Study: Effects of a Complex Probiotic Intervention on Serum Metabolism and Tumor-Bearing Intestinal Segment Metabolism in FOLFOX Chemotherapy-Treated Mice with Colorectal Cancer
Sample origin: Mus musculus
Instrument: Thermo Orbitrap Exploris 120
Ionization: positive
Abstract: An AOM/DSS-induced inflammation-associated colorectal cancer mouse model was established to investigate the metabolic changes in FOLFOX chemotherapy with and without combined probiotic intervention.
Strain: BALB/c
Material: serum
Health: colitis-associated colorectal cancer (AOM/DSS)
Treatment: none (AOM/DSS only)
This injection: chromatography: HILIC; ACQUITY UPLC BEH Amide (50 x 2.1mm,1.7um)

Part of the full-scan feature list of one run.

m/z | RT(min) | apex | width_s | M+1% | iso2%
182.032 | 3.17 | 5.5e4 | 11 | - | -
113.107 | 3.17 | 5.3e4 | 8 | - | -
172.133 | 3.17 | 5.1e4 | 5 | - | -
166.051 | 3.17 | 5.1e4 | 11 | - | -
215.139 | 3.17 | 4.8e4 | 10 | - | -
204.134 | 3.18 | 1.5e6 | 5 | 8 | -
76.076 | 3.18 | 1.5e6 | 3 | - | -
130.098 | 3.18 | 1.3e6 | 9 | 6 | -
104.071 | 3.18 | 5.8e5 | 7 | 4 | -
86.060 | 3.18 | 3.2e5 | 5 | - | -
112.087 | 3.18 | 2.8e5 | 9 | - | -
175.119 | 3.18 | 2.8e5 | 9 | - | -
147.077 | 3.18 | 2.4e5 | 5 | - | -
176.128 | 3.18 | 1.9e5 | 3 | - | -
246.134 | 3.18 | 1.8e5 | 6 | - | -
146.980 | 3.18 | 1.7e5 | 10 | - | -
256.082 | 3.18 | 1.7e5 | 2 | - | -
126.055 | 3.18 | 1.5e5 | 12 | - | -
75.055 | 3.18 | 1.4e5 | 7 | - | -
157.097 | 3.18 | 1.3e5 | 6 | - | -
185.032 | 3.18 | 1.2e5 | 4 | - | -
116.082 | 3.18 | 1.2e5 | 8 | - | -
347.150 | 3.18 | 1.1e5 | 9 | 23 | -
188.082 | 3.18 | 1.1e5 | 10 | - | -
125.071 | 3.18 | 1.0e5 | 9 | - | -
152.071 | 3.18 | 1.0e5 | 7 | - | -
99.055 | 3.18 | 9.9e4 | 8 | - | -
179.118 | 3.18 | 9.8e4 | 8 | - | -
106.086 | 3.18 | 9.0e4 | 7 | - | -
153.088 | 3.18 | 8.9e4 | 6 | - | -
148.097 | 3.18 | 8.7e4 | 10 | - | -
203.150 | 3.18 | 8.2e4 | 8 | - | -
216.134 | 3.18 | 7.8e4 | 8 | - | -
363.145 | 3.18 | 7.8e4 | 7 | - | -
156.077 | 3.18 | 7.5e4 | 10 | - | -
124.039 | 3.18 | 7.2e4 | 4 | - | -
228.196 | 3.18 | 7.2e4 | 10 | - | -
125.107 | 3.18 | 6.9e4 | 9 | - | -
172.097 | 3.18 | 6.5e4 | 7 | - | -
139.062 | 3.18 | 6.4e4 | 6 | - | -
171.077 | 3.18 | 6.1e4 | 7 | - | -
235.913 | 3.18 | 5.6e4 | 6 | - | -
195.123 | 3.18 | 5.6e4 | 6 | - | -
194.045 | 3.18 | 5.5e4 | 7 | - | -
308.197 | 3.18 | 5.5e4 | 2 | - | -
96.044 | 3.18 | 5.1e4 | 8 | - | -
137.107 | 3.18 | 5.0e4 | 11 | - | -
154.061 | 3.18 | 5.0e4 | 8 | - | -
208.156 | 3.18 | 4.7e4 | 9 | - | -
170.129 | 3.18 | 4.7e4 | 11 | - | -
85.132 | 3.19 | 1.5e6 | 3 | - | -
218.139 | 3.19 | 1.3e6 | 3 | - | -
127.050 | 3.19 | 4.3e5 | 3 | - | -
160.097 | 3.19 | 1.1e5 | 9 | - | -
122.081 | 3.19 | 8.6e4 | 8 | - | -
81.045 | 3.19 | 8.0e4 | 12 | - | -
163.050 | 3.19 | 5.2e4 | 8 | - | -
190.107 | 3.21 | 1.3e6 | 3 | - | -
271.140 | 3.21 | 2.8e5 | 2 | - | -
76.080 | 3.21 | 2.4e5 | 3 | - | -
214.144 | 3.21 | 7.9e4 | 4 | - | -
570.458 | 3.21 | 6.7e4 | 10 | - | -
76.058 | 3.21 | 6.5e4 | 3 | - | -
77.079 | 3.22 | 2.0e6 | 4 | 7 | -
114.032 | 3.22 | 3.9e5 | 3 | - | -
152.142 | 3.22 | 2.9e5 | 2 | - | -
162.076 | 3.22 | 8.4e4 | 13 | - | -
141.005 | 3.22 | 6.6e4 | 11 | - | -
338.342 | 3.22 | 5.4e4 | 12 | - | -
118.069 | 3.22 | 5.3e4 | 12 | - | -
584.473 | 3.22 | 5.3e4 | 9 | - | -
232.009 | 3.22 | 5.2e4 | 3 | - | -
170.096 | 3.22 | 4.9e4 | 12 | - | -
167.244 | 3.23 | 3.5e5 | 3 | - | -
85.135 | 3.23 | 3.4e5 | 3 | - | -
83.120 | 3.23 | 2.8e5 | 4 | - | -
158.188 | 3.23 | 2.5e5 | 3 | - | -
161.198 | 3.23 | 2.2e5 | 3 | - | -
123.088 | 3.23 | 1.8e5 | 3 | - | -
167.049 | 3.23 | 7.5e4 | 11 | - | -
179.024 | 3.23 | 7.4e4 | 3 | - | -
85.125 | 3.23 | 6.6e4 | 3 | - | -
614.484 | 3.23 | 6.4e4 | 9 | - | -
181.037 | 3.23 | 6.3e4 | 5 | - | -
685.204 | 3.23 | 6.0e4 | 12 | - | -
391.284 | 3.23 | 5.8e4 | 12 | - | -
540.447 | 3.23 | 5.7e4 | 9 | - | -
174.128 | 3.23 | 5.6e4 | 13 | - | -
658.511 | 3.23 | 5.6e4 | 9 | - | -
628.500 | 3.23 | 4.7e4 | 9 | - | -
166.086 | 3.25 | 9.9e5 | 3 | - | -
196.097 | 3.25 | 3.6e5 | 3 | - | -
85.136 | 3.25 | 2.7e5 | 4 | - | -
146.081 | 3.25 | 2.4e5 | 3 | - | -
283.140 | 3.25 | 1.1e5 | 4 | - | -
526.431 | 3.25 | 7.5e4 | 10 | - | -
88.022 | 3.25 | 6.4e4 | 13 | - | -
482.405 | 3.25 | 5.8e4 | 9 | - | -
496.421 | 3.25 | 5.0e4 | 9 | - | -
117.066 | 3.26 | 5.6e5 | 2 | - | -
185.998 | 3.26 | 2.4e5 | 3 | - | -
186.112 | 3.26 | 1.0e5 | 2 | - | -
230.186 | 3.26 | 8.7e4 | 3 | - | -
102.055 | 3.26 | 7.5e4 | 12 | - | -
144.927 | 3.27 | 8.3e5 | 2 | - | -
728.913 | 3.28 | 2.7e6 | 2 | - | -
646.911 | 3.28 | 2.2e6 | 3 | - | -
98.058 | 3.28 | 1.2e6 | 2 | - | -
284.972 | 3.28 | 1.1e6 | 8 | - | -
262.981 | 3.28 | 7.8e5 | 2 | - | -
344.984 | 3.28 | 6.3e5 | 2 | - | -
107.967 | 3.28 | 4.3e5 | 2 | - | -
448.978 | 3.29 | 6.9e5 | 5 | - | -
271.973 | 3.29 | 6.5e5 | 8 | - | -
662.975 | 3.30 | 2.1e6 | 5 | - | -
1166.472 | 3.30 | 1.5e6 | 4 | - | -
555.000 | 3.30 | 9.8e5 | 6 | - | -
254.983 | 3.30 | 9.8e5 | 7 | - | -
500.992 | 3.30 | 9.4e5 | 5 | - | -
625.984 | 3.30 | 8.8e5 | 3 | - | -
1167.657 | 3.30 | 6.6e5 | 3 | - | -
1130.534 | 3.32 | 2.9e6 | 3 | - | -
72.222 | 3.32 | 1.8e6 | 4 | - | -
76.777 | 3.32 | 1.7e6 | 4 | - | -
75.558 | 3.32 | 1.7e6 | 4 | - | -
81.333 | 3.32 | 1.5e6 | 4 | - | -
84.669 | 3.32 | 1.4e6 | 3 | - | -
486.488 | 3.32 | 1.3e6 | 4 | - | -
664.998 | 3.32 | 1.0e6 | 4 | - | -
80.002 | 3.32 | 1.0e6 | 3 | - | -
418.988 | 3.32 | 1.0e6 | 6 | - | -
747.000 | 3.32 | 9.7e5 | 3 | - | -
95.000 | 3.32 | 9.0e5 | 3 | - | -
299.009 | 3.32 | 9.0e5 | 4 | - | -
121.004 | 3.32 | 8.3e5 | 3 | - | -
829.003 | 3.32 | 7.5e5 | 3 | - | -
99.556 | 3.32 | 7.3e5 | 3 | - | -
114.555 | 3.32 | 5.0e5 | 3 | - | -
1105.337 | 3.32 | 4.3e5 | 3 | - | -
1113.492 | 3.33 | 2.7e6 | 4 | 98 | -
1171.536 | 3.33 | 2.2e6 | 3 | 178 | -
1183.517 | 3.33 | 2.1e6 | 3 | - | -
96.332 | 3.33 | 2.1e6 | 5 | - | -
111.892 | 3.33 | 2.0e6 | 3 | - | -
597.511 | 3.33 | 1.4e6 | 3 | - | -
105.443 | 3.33 | 1.4e6 | 4 | - | -
85.889 | 3.33 | 1.2e6 | 3 | - | -
93.781 | 3.33 | 1.1e6 | 3 | - | -
871.993 | 3.33 | 1.0e6 | 3 | - | -
707.988 | 3.33 | 1.0e6 | 3 | - | -
543.982 | 3.33 | 1.0e6 | 3 | - | -
89.114 | 3.33 | 9.5e5 | 3 | - | -
90.445 | 3.33 | 9.4e5 | 3 | - | -
666.986 | 3.33 | 8.8e5 | 3 | - | -
72.277 | 3.33 | 5.9e5 | 3 | - | -
78.220 | 3.33 | 5.3e5 | 4 | - | -
1083.969 | 3.34 | 2.8e6 | 5 | 36 | -
1125.473 | 3.34 | 2.1e6 | 4 | - | -
228.022 | 3.34 | 6.9e5 | 3 | - | -
435.979 | 3.34 | 5.9e5 | 4 | - | -
516.986 | 3.35 | 3.0e6 | 7 | 26 | -
498.469 | 3.35 | 2.9e6 | 6 | 38 | -
920.465 | 3.35 | 2.7e6 | 5 | - | -
1043.469 | 3.35 | 2.6e6 | 5 | - | -
1002.468 | 3.35 | 2.5e6 | 5 | - | -
1137.455 | 3.35 | 1.0e6 | 5 | - | -
1032.972 | 3.35 | 9.7e5 | 5 | - | -
73.553 | 3.35 | 7.5e5 | 4 | - | -
130.958 | 3.35 | 5.0e5 | 7 | - | -
144.985 | 3.36 | 2.8e6 | 9 | - | -
742.967 | 3.36 | 2.8e6 | 7 | - | -
891.443 | 3.36 | 2.7e6 | 3 | 112 | -
540.948 | 3.36 | 2.7e6 | 5 | - | -
592.452 | 3.36 | 2.6e6 | 4 | - | -
633.454 | 3.36 | 2.6e6 | 4 | 46 | -
1025.927 | 3.36 | 2.5e6 | 3 | - | -
551.451 | 3.36 | 2.5e6 | 4 | 36 | -
850.442 | 3.36 | 2.2e6 | 3 | - | -
510.449 | 3.36 | 2.2e6 | 4 | - | -
768.439 | 3.36 | 2.2e6 | 4 | - | -
809.441 | 3.36 | 2.2e6 | 3 | 142 | -
727.437 | 3.36 | 2.1e6 | 4 | - | -
1095.949 | 3.36 | 2.0e6 | 4 | 69 | -
1014.449 | 3.36 | 2.0e6 | 3 | - | -
1160.913 | 3.36 | 1.9e6 | 3 | - | -
932.445 | 3.36 | 1.8e6 | 3 | - | -
1107.930 | 3.36 | 1.8e6 | 3 | - | -
1066.928 | 3.36 | 1.8e6 | 3 | - | -
973.447 | 3.36 | 1.7e6 | 3 | 107 | -
1055.450 | 3.36 | 1.7e6 | 3 | 90 | -
458.945 | 3.36 | 1.6e6 | 5 | - | -
862.422 | 3.36 | 1.5e6 | 3 | - | -
1148.930 | 3.36 | 1.3e6 | 5 | - | -
821.421 | 3.36 | 1.3e6 | 3 | - | -
824.970 | 3.36 | 1.3e6 | 7 | - | -
868.961 | 3.36 | 1.2e6 | 3 | - | -
903.423 | 3.36 | 1.1e6 | 6 | - | -
906.974 | 3.36 | 1.0e6 | 6 | - | -
89.883 | 3.36 | 9.9e5 | 3 | - | -
80.771 | 3.36 | 9.4e5 | 4 | - | -
469.448 | 3.36 | 7.4e5 | 7 | - | -
301.141 | 3.36 | 4.3e5 | 11 | - | -
709.895 | 3.37 | 2.8e6 | 3 | - | -
955.904 | 3.37 | 2.7e6 | 4 | 22 | -
873.901 | 3.37 | 2.7e6 | 3 | 28 | -
686.436 | 3.37 | 2.6e6 | 3 | - | -
684.925 | 3.37 | 2.2e6 | 5 | - | -
1078.910 | 3.37 | 2.1e6 | 3 | - | -
885.883 | 3.37 | 2.0e6 | 3 | - | -
739.418 | 3.37 | 1.8e6 | 3 | - | -
803.879 | 3.37 | 1.8e6 | 3 | - | -
1037.907 | 3.37 | 1.8e6 | 3 | - | -
974.922 | 3.37 | 1.8e6 | 3 | - | -
645.435 | 3.37 | 1.7e6 | 3 | - | -
780.419 | 3.37 | 1.6e6 | 3 | - | -
926.883 | 3.37 | 1.6e6 | 3 | - | -
604.433 | 3.37 | 1.6e6 | 3 | - | -
698.416 | 3.37 | 1.5e6 | 3 | - | -
833.402 | 3.37 | 1.4e6 | 3 | 82 | -
938.864 | 3.37 | 1.4e6 | 3 | - | -
563.431 | 3.37 | 1.3e6 | 3 | - | -
766.929 | 3.37 | 1.3e6 | 4 | - | -
870.939 | 3.37 | 1.2e6 | 5 | - | -
892.918 | 3.37 | 1.1e6 | 4 | - | -
751.399 | 3.37 | 1.1e6 | 2 | 83 | -
985.427 | 3.37 | 1.1e6 | 3 | - | -
952.941 | 3.37 | 1.1e6 | 5 | - | -
657.415 | 3.37 | 1.1e6 | 3 | - | -
522.429 | 3.37 | 9.7e5 | 4 | 75 | -
71.660 | 3.37 | 9.6e5 | 5 | - | -
481.428 | 3.37 | 8.4e5 | 3 | - | -
518.966 | 3.37 | 8.0e5 | 8 | - | -
710.397 | 3.37 | 7.8e5 | 2 | - | -
976.903 | 3.37 | 7.5e5 | 3 | - | -
788.933 | 3.37 | 7.3e5 | 3 | - | -
344.984 | 3.37 | 5.5e5 | 7 | - | -
627.892 | 3.38 | 2.8e6 | 3 | - | -
646.911 | 3.38 | 2.8e6 | 4 | - | -
545.889 | 3.38 | 2.4e6 | 3 | - | -
844.881 | 3.38 | 1.9e6 | 3 | - | -
774.858 | 3.38 | 1.9e6 | 3 | - | -
462.031 | 3.38 | 1.9e6 | 2 | - | -
692.855 | 3.38 | 1.9e6 | 3 | - | -
639.873 | 3.38 | 1.7e6 | 3 | - | -
598.872 | 3.38 | 1.7e6 | 3 | - | -
721.876 | 3.38 | 1.6e6 | 3 | - | -
680.875 | 3.38 | 1.6e6 | 3 | - | -
557.870 | 3.38 | 1.5e6 | 3 | - | -
762.877 | 3.38 | 1.4e6 | 3 | - | -
451.906 | 3.38 | 1.4e6 | 3 | - | -
856.861 | 3.38 | 1.4e6 | 3 | - | -
651.853 | 3.38 | 1.3e6 | 3 | - | -
403.988 | 3.38 | 1.3e6 | 3 | - | -
730.893 | 3.38 | 1.1e6 | 4 | - | -
663.834 | 3.38 | 1.1e6 | 3 | - | -
380.028 | 3.38 | 1.1e6 | 2 | - | -
463.886 | 3.38 | 1.1e6 | 3 | - | -
624.930 | 3.38 | 1.1e6 | 4 | - | -
812.896 | 3.38 | 1.1e6 | 3 | - | -
706.931 | 3.38 | 1.0e6 | 4 | - | -
745.837 | 3.38 | 9.7e5 | 2 | - | -
834.878 | 3.38 | 9.1e5 | 3 | - | -
575.412 | 3.38 | 8.1e5 | 3 | - | -
894.900 | 3.38 | 7.6e5 | 4 | - | -
710.889 | 3.38 | 6.9e5 | 2 | - | -
459.921 | 3.38 | 6.8e5 | 3 | - | -
493.409 | 3.38 | 5.9e5 | 3 | - | -
916.881 | 3.38 | 5.9e5 | 3 | - | -
872.923 | 3.38 | 5.1e5 | 3 | - | -
896.880 | 3.38 | 4.8e5 | 3 | - | -
610.852 | 3.39 | 1.9e6 | 4 | - | -
321.986 | 3.39 | 1.8e6 | 3 | - | -
210.956 | 3.39 | 1.5e6 | 7 | - | -
564.909 | 3.39 | 1.1e6 | 5 | - | -
516.868 | 3.39 | 1.1e6 | 3 | - | -
652.845 | 3.39 | 1.1e6 | 3 | - | -
376.942 | 3.39 | 1.1e6 | 6 | - | -
216.022 | 3.39 | 1.0e6 | 3 | - | -
626.883 | 3.39 | 9.9e5 | 4 | - | -
648.890 | 3.39 | 9.8e5 | 3 | - | -
752.875 | 3.39 | 8.9e5 | 3 | - | -
475.867 | 3.39 | 8.7e5 | 3 | - | -
487.848 | 3.39 | 8.0e5 | 3 | - | -
734.850 | 3.39 | 7.5e5 | 3 | - | -
361.979 | 3.39 | 7.4e5 | 3 | - | -
670.872 | 3.39 | 7.2e5 | 4 | - | -
542.927 | 3.39 | 6.1e5 | 3 | - | -
460.924 | 3.39 | 5.9e5 | 4 | - | -
482.906 | 3.39 | 5.5e5 | 4 | - | -
443.982 | 3.39 | 5.4e5 | 2 | - | -
716.818 | 3.39 | 5.3e5 | 3 | - | -
345.947 | 3.39 | 4.7e5 | 5 | - | -
814.878 | 3.39 | 3.5e5 | 3 | - | -
364.008 | 3.40 | 2.3e6 | 3 | - | -
321.997 | 3.40 | 1.8e6 | 2 | - | -
216.033 | 3.40 | 1.5e6 | 2 | - | -
90.055 | 3.40 | 1.5e6 | 3 | - | -
544.881 | 3.40 | 1.4e6 | 5 | - | -
422.050 | 3.40 | 1.3e6 | 3 | - | -
387.969 | 3.40 | 1.2e6 | 3 | - | -
282.005 | 3.40 | 1.1e6 | 2 | - | -
298.036 | 3.40 | 9.5e5 | 2 | - | -
551.975 | 3.40 | 8.7e5 | 2 | - | -
469.972 | 3.40 | 7.3e5 | 2 | - | -
732.878 | 3.40 | 5.0e5 | 3 | - | -
687.799 | 3.40 | 4.3e5 | 3 | - | -
107.967 | 3.40 | 4.0e5 | 3 | - | -
466.841 | 3.40 | 3.9e5 | 3 | - | -
754.855 | 3.40 | 3.9e5 | 3 | - | -
665.816 | 3.40 | 3.8e5 | 3 | - | -
908.742 | 3.40 | 3.6e5 | 3 | - | -
758.813 | 3.40 | 2.9e5 | 5 | - | -
528.849 | 3.41 | 1.5e6 | 6 | - | -
400.903 | 3.41 | 1.0e6 | 5 | - | -
541.819 | 3.41 | 8.1e5 | 3 | - | -
954.686 | 3.41 | 6.1e5 | 4 | - | -
588.870 | 3.41 | 5.9e5 | 4 | - | -
932.703 | 3.41 | 5.1e5 | 3 | - | -
605.792 | 3.41 | 5.0e5 | 3 | - | -
590.850 | 3.41 | 4.7e5 | 5 | - | -
506.868 | 3.41 | 4.6e5 | 5 | - | -
740.779 | 3.41 | 4.3e5 | 3 | - | -
583.810 | 3.41 | 4.0e5 | 3 | - | -
499.828 | 3.41 | 3.9e5 | 2 | - | -
802.780 | 3.41 | 3.8e5 | 3 | - | -
612.831 | 3.41 | 3.8e5 | 3 | - | -
484.885 | 3.41 | 3.6e5 | 4 | - | -
824.761 | 3.41 | 3.3e5 | 3 | - | -
672.852 | 3.41 | 3.2e5 | 4 | - | -
462.903 | 3.41 | 3.0e5 | 4 | - | -
667.793 | 3.41 | 2.9e5 | 3 | - | -
910.723 | 3.41 | 2.9e5 | 3 | - | -
656.802 | 3.41 | 2.7e5 | 3 | - | -
650.842 | 3.41 | 2.6e5 | 4 | - | -
568.868 | 3.41 | 2.4e5 | 4 | - | -
561.828 | 3.41 | 2.2e5 | 3 | - | -
180.978 | 3.41 | 2.0e5 | 13 | - | -
756.838 | 3.41 | 1.8e5 | 3 | - | -
694.837 | 3.41 | 1.6e5 | 4 | - | -
462.878 | 3.42 | 1.7e6 | 5 | - | -
318.900 | 3.42 | 1.0e6 | 5 | - | -
634.815 | 3.42 | 7.4e5 | 5 | - | -
265.111 | 3.42 | 7.4e5 | 10 | 16 | -
568.842 | 3.42 | 6.7e5 | 5 | - | -
262.982 | 3.42 | 6.2e5 | 7 | - | -
120.102 | 3.42 | 5.2e5 | 13 | - | -
804.758 | 3.42 | 4.6e5 | 5 | - | -
718.798 | 3.42 | 4.4e5 | 5 | - | -
780.801 | 3.42 | 3.3e5 | 4 | - | -
464.881 | 3.42 | 3.1e5 | 6 | - | -
252.928 | 3.42 | 2.9e5 | 5 | - | -
674.835 | 3.42 | 2.7e5 | 5 | - | -
813.775 | 3.42 | 2.6e5 | 3 | - | -
729.793 | 3.42 | 2.4e5 | 3 | - | -
208.938 | 3.42 | 2.4e5 | 4 | - | -
749.802 | 3.42 | 2.2e5 | 3 | - | -
886.766 | 3.42 | 2.1e5 | 4 | - | -
630.868 | 3.42 | 2.0e5 | 4 | - | -
296.918 | 3.42 | 1.9e5 | 5 | - | -
1056.703 | 3.42 | 1.7e5 | 4 | - | -
550.838 | 3.42 | 1.6e5 | 3 | - | -
939.748 | 3.42 | 1.5e5 | 3 | - | -
122.071 | 3.42 | 1.5e5 | 3 | - | -
926.781 | 3.42 | 1.4e5 | 4 | - | -
424.864 | 3.44 | 1.4e6 | 6 | - | -
552.810 | 3.44 | 1.2e6 | 5 | - | -
486.839 | 3.44 | 1.2e6 | 5 | - | -
530.829 | 3.44 | 1.0e6 | 5 | - | -
402.882 | 3.44 | 9.7e5 | 5 | - | -
676.811 | 3.44 | 9.5e5 | 5 | 12 | -
508.847 | 3.44 | 9.2e5 | 5 | - | -
592.829 | 3.44 | 8.9e5 | 5 | - | -
654.829 | 3.44 | 8.3e5 | 5 | 15 | -
486.864 | 3.44 | 7.4e5 | 5 | - | -
782.775 | 3.44 | 6.4e5 | 5 | 13 | -
658.775 | 3.44 | 5.5e5 | 5 | - | -
126.103 | 3.44 | 5.3e5 | 10 | - | -
144.927 | 3.44 | 4.8e5 | 10 | - | -
696.816 | 3.44 | 3.5e5 | 4 | - | -
592.803 | 3.44 | 3.1e5 | 4 | - | -
548.865 | 3.44 | 2.9e5 | 5 | - | -
1012.740 | 3.44 | 2.8e5 | 4 | - | -
864.786 | 3.44 | 2.2e5 | 4 | - | -
764.739 | 3.44 | 2.2e5 | 3 | - | -
791.794 | 3.44 | 2.0e5 | 4 | - | -
742.756 | 3.44 | 2.0e5 | 3 | - | -
253.924 | 3.44 | 1.9e5 | 10 | - | -
948.767 | 3.44 | 1.9e5 | 4 | - | -
526.884 | 3.44 | 1.6e5 | 4 | - | -
855.766 | 3.44 | 1.4e5 | 3 | - | -
1180.708 | 3.44 | 1.3e5 | 3 | - | -
970.750 | 3.44 | 1.2e5 | 3 | - | -
674.803 | 3.44 | 1.2e5 | 3 | - | -
261.131 | 3.44 | 1.0e5 | 6 | - | -
217.105 | 3.44 | 1.0e5 | 9 | - | -
570.847 | 3.45 | 8.8e5 | 6 | 9 | -
698.795 | 3.45 | 8.4e5 | 5 | 14 | -
614.811 | 3.45 | 8.3e5 | 5 | - | -
176.128 | 3.45 | 8.2e5 | 3 | - | -
163.110 | 3.45 | 7.3e5 | 3 | - | -
